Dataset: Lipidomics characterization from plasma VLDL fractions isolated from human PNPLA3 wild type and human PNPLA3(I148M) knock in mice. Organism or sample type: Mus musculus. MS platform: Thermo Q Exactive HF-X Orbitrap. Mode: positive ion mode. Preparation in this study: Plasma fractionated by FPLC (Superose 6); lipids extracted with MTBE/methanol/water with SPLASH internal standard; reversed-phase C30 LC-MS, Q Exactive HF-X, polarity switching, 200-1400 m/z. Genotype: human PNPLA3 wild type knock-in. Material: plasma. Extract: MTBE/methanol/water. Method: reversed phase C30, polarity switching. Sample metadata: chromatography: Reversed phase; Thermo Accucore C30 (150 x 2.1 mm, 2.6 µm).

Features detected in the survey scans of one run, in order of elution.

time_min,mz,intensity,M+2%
25.40,423.209,2.5e5,-
25.40,421.230,2.5e5,-
25.40,289.238,2.5e5,-
25.40,423.246,2.4e5,-
25.40,307.213,2.4e5,-
25.40,373.307,2.2e5,-
25.40,225.033,2.1e5,-
25.40,365.155,2.1e5,-
25.40,317.193,2.1e5,-
25.40,278.234,1.9e5,-
25.42,291.156,4.0e5,-
25.42,352.209,4.0e5,-
25.42,345.240,3.6e5,-
25.42,230.186,3.4e5,-
25.42,264.182,3.1e5,-
25.42,232.120,2.8e5,-
25.42,366.225,2.4e5,-
25.42,334.198,2.3e5,-
25.42,329.207,2.3e5,-
25.42,204.088,2.2e5,-
25.42,340.209,2.2e5,-
25.42,427.204,2.1e5,-
25.42,259.070,2.0e5,-
25.42,312.178,2.0e5,-
25.42,437.225,1.9e5,-
25.42,401.302,1.5e5,-
25.43,351.250,4.2e5,-
25.43,331.224,4.1e5,-
25.43,242.198,4.0e5,-
25.43,322.198,2.5e5,-
25.43,339.250,2.4e5,-
25.43,271.213,2.3e5,-
25.43,245.161,2.0e5,-
25.43,213.098,1.5e5,-
25.45,307.224,3.4e5,-
25.45,242.172,3.3e5,-
25.45,234.135,3.1e5,-
25.45,403.318,3.0e5,-
25.45,309.239,2.5e5,-
25.45,341.230,2.4e5,-
25.45,317.208,2.3e5,-
25.45,247.177,1.9e5,-
25.45,268.110,1.3e5,-
25.46,305.208,3.9e5,-
25.46,325.234,2.8e5,-
25.46,268.213,2.2e5,-
25.46,367.220,1.8e5,-
25.47,311.219,4.6e5,-
25.47,254.197,2.7e5,-
25.47,256.087,2.5e5,-
25.47,381.261,1.5e5,-
25.49,384.287,1.9e5,-
25.49,333.215,1.9e5,-
25.49,319.260,1.7e5,-
25.49,317.183,1.4e5,-
25.50,259.188,3.4e5,-
25.50,201.171,2.7e5,-
25.50,327.214,2.5e5,-
25.50,349.271,2.5e5,-
25.50,321.178,2.2e5,-
25.50,355.245,2.1e5,-
25.50,435.221,1.6e5,-
25.50,363.154,1.5e5,-
25.50,287.208,1.4e5,-
25.50,225.106,1.2e5,-
25.50,233.114,1.2e5,-
25.50,302.136,1.1e5,-
25.52,275.161,4.3e5,-
25.52,288.180,4.2e5,-
25.52,292.151,3.9e5,-
25.52,240.182,3.2e5,-
25.52,360.158,3.1e5,-
25.52,257.090,2.0e5,-
25.52,351.189,1.8e5,-
25.52,231.181,1.3e5,-
25.52,204.159,1.3e5,-
25.52,379.245,1.1e5,-
25.52,362.204,1.0e5,-
25.53,227.177,4.0e5,-
25.53,316.151,2.6e5,-
25.53,245.107,2.4e5,-
25.53,252.226,1.7e5,-
25.53,323.255,1.6e5,-
25.53,349.173,1.5e5,-
25.53,333.276,1.4e5,-
25.53,289.177,1.3e5,-
25.53,341.204,1.1e5,-
25.55,253.141,4.6e5,-
25.55,288.177,4.5e5,-
25.55,225.188,2.2e5,-
25.55,383.251,1.7e5,-
25.55,260.183,1.4e5,-
25.55,290.197,1.2e5,-
25.55,300.178,1.0e5,-
25.56,314.193,2.5e5,-
25.56,289.202,2.1e5,-
25.56,315.214,1.1e5,-
25.58,230.161,2.6e5,-
25.58,227.197,1.9e5,-
25.58,214.166,1.7e5,-
25.58,248.162,1.6e5,-
25.58,259.176,1.6e5,-
25.58,272.183,1.5e5,-
25.58,257.070,1.3e5,-
25.58,306.167,1.2e5,-
25.58,353.204,1.1e5,-
25.58,338.341,1.0e5,-
25.59,217.166,2.3e5,-
25.59,359.215,2.2e5,-
25.59,367.220,1.7e5,-
25.61,273.192,3.0e5,-
25.61,294.167,3.0e5,-
25.61,285.203,2.3e5,-
25.62,225.154,1.7e5,-
25.62,244.086,1.5e5,-
25.62,261.167,1.4e5,-
25.62,298.198,1.1e5,-
25.62,312.178,1.0e5,-
25.64,225.161,4.7e5,-
25.64,228.073,2.2e5,-
25.64,225.111,1.5e5,-
25.64,238.130,1.2e5,-
25.65,301.198,2.4e5,-
25.67,242.161,3.7e5,-
25.67,274.166,1.8e5,-
25.67,305.194,1.2e5,-
25.67,355.220,1.1e5,-
25.68,302.193,2.9e5,-
25.68,220.935,1.1e5,-
25.70,248.151,3.8e5,-
25.70,204.055,1.3e5,-
25.70,214.050,1.2e5,-
25.70,209.043,1.1e5,-
25.73,316.002,2.3e5,-
25.73,353.124,1.8e5,-
25.73,245.081,1.1e5,-
25.73,221.151,1.0e5,-
25.74,248.106,4.4e5,-
25.74,296.109,1.7e5,-
25.74,212.114,1.2e5,-
25.75,351.128,4.3e5,-
25.75,227.090,4.0e5,-
25.75,296.971,2.8e5,-
25.75,220.070,2.6e5,-
25.75,250.104,2.2e5,-
25.75,399.244,1.8e5,-
25.75,419.116,1.2e5,-
25.75,225.055,1.1e5,-
25.77,247.050,2.8e5,-
25.77,323.931,1.7e5,-
25.78,294.111,4.2e5,-
25.78,376.164,1.3e5,-
25.80,256.087,3.1e5,-
25.80,201.008,2.5e5,-
25.86,239.161,1.4e5,-
25.87,226.050,1.2e5,-
25.87,246.052,1.1e5,-
25.92,224.068,1.9e5,-
25.96,255.112,1.0e5,-
25.98,225.066,4.1e5,-
25.98,242.045,1.0e5,-
25.98,303.132,1.0e5,-
25.99,223.015,1.8e5,-
25.99,291.112,1.1e5,-
26.13,291.057,1.1e5,-
26.30,371.170,1.5e5,-
26.31,417.176,2.4e5,40
26.65,227.010,1.3e5,-
27.19,269.065,2.1e5,-
27.19,223.015,1.3e5,-
27.22,482.405,4.3e5,-
27.22,438.379,4.3e5,-
27.22,573.901,4.0e5,-
27.22,701.620,3.7e5,22
27.22,526.432,3.7e5,-
27.22,554.870,3.5e5,-
27.22,570.458,3.0e5,-
27.22,371.277,2.8e5,-
27.22,352.321,2.4e5,-
27.22,614.485,2.4e5,-
27.22,443.335,2.2e5,-
27.22,415.303,2.1e5,-
27.22,205.145,1.9e5,-
27.22,681.651,1.7e5,-
27.22,658.510,1.7e5,-
27.22,685.624,1.6e5,-
27.22,286.025,1.4e5,-
27.22,319.173,1.4e5,-
27.22,699.604,1.4e5,-
27.22,244.141,1.4e5,-
27.22,331.173,1.3e5,-
27.22,305.157,1.3e5,-
27.22,226.130,1.2e5,-
27.22,550.875,1.2e5,-
27.22,333.188,1.2e5,-
27.22,452.395,1.1e5,-
27.23,317.936,4.2e5,-
27.23,201.008,2.9e5,-
27.23,256.087,2.7e5,-
27.23,223.989,1.7e5,-
27.23,702.537,1.1e5,-
